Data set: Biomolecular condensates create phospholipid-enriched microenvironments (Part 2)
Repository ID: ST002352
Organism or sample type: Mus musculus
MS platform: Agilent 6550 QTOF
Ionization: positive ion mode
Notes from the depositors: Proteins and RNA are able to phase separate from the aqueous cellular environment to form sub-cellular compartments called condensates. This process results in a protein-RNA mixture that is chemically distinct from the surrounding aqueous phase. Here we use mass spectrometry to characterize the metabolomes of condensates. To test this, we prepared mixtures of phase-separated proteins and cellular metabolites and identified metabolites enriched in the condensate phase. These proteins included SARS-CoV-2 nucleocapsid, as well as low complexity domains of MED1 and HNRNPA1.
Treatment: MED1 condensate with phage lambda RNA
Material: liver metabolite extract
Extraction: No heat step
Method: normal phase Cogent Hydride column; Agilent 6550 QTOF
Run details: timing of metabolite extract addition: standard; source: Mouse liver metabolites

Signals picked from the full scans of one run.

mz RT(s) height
327.3 125 3.6e4
313.3 128 6.0e4
299.3 128 5.6e4
285.2 128 5.4e4
271.2 128 4.4e4
415.2 129 8.2e4
269.2 129 7.4e4
227.2 129 6.0e4
609.1 129 5.6e4
283.3 129 4.9e4
271.2 129 4.7e4
213.2 129 4.5e4
213.2 129 4.3e4
241.2 130 7.0e4
301.2 130 3.4e4
114.1 133 3.6e4
213.2 134 4.4e4
146.1 134 4.1e4
113.0 138 3.4e4
230.2 141 5.7e4
213.2 142 4.2e4
250.1 144 1.0e6
251.1 144 1.3e5
212.2 145 6.3e4
537.3 152 8.7e4
123.1 159 1.0e7
373.0 159 1.2e5
759.4 159 4.3e4
391.3 162 3.9e4
298.1 164 2.3e5
213.2 166 4.6e4
241.2 167 6.9e4
227.2 167 5.5e4
151.1 168 4.6e4
315.3 171 3.5e4
121.1 172 3.7e4
299.3 174 4.8e4
311.3 174 3.8e4
176.1 175 7.3e4
158.1 175 5.5e4
